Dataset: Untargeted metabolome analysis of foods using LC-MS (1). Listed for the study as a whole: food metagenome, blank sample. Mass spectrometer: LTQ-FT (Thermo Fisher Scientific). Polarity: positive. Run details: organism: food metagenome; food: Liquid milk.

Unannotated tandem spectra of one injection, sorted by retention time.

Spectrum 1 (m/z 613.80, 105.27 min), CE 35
vs (> 50 %)	523.830	572.680	592.224	593.074
s (20–50 %)	269.101	547.794	576.211	576.815	584.261	595.027	595.825	599.974	610.272
m (5–20 %)	223.212	238.174	267.060	307.199	358.291	359.427	507.909	525.291	540.703	541.550	549.625	554.137	570.903	585.767

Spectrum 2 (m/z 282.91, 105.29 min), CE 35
vs (> 50 %)	241.924
m (5–20 %)	262.094
w (≤ 5 %)	222.955	237.037	238.904	262.956	265.282	269.325	271.155

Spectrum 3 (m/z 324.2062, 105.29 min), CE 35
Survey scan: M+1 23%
vs (> 50 %)	268.226
m (5–20 %)	303.720
w (≤ 5 %)	212.073	282.996	283.880	309.316	310.935	312.710	315.714

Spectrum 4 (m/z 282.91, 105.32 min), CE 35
vs (> 50 %)	241.845
m (5–20 %)	236.990	262.128	265.055
w (≤ 5 %)	239.176	259.264	267.197	270.885

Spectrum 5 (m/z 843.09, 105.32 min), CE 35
vs (> 50 %)	713.660	760.588	796.085

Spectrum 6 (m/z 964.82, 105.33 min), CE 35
vs (> 50 %)	773.682	884.321	890.199	928.646	937.906
s (20–50 %)	761.278	885.419

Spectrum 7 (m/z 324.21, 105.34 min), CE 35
vs (> 50 %)	268.240
w (≤ 5 %)	212.244	282.763	306.108

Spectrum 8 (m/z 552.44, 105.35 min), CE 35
vs (> 50 %)	531.763
s (20–50 %)	299.288	418.966	510.720	515.911	524.641	538.214	544.468
m (5–20 %)	461.848	473.314	474.891	477.776	479.819	483.257	495.171	508.367	514.767	521.947	525.375	527.110	528.793	532.368	540.500	543.790	549.635
w (≤ 5 %)	406.749	408.762	506.819

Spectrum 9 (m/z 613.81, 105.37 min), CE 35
vs (> 50 %)	524.127	569.693	575.742	576.402
s (20–50 %)	357.836	525.727	541.177	593.388	594.183	595.857	599.489	605.698
m (5–20 %)	355.118	487.691	494.156	567.740	568.586	572.673	577.869	590.624

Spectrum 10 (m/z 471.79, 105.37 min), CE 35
vs (> 50 %)	427.497	430.671	435.400	452.257	453.927
s (20–50 %)	292.122	360.063	381.798	429.731	431.742	442.989	447.297	450.795	457.393	458.208	459.754
m (5–20 %)	401.039	411.169	425.996	428.833	434.238	440.470	441.897	448.903	449.859	454.754	458.814
w (≤ 5 %)	342.920

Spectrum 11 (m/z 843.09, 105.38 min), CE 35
vs (> 50 %)	669.735	687.719	713.491	714.879	796.751	827.141	834.585
s (20–50 %)	732.877	797.671
m (5–20 %)	753.738

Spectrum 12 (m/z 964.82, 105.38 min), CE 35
vs (> 50 %)	890.669	912.801	920.367
s (20–50 %)	597.068	760.163	835.440	865.472	924.410
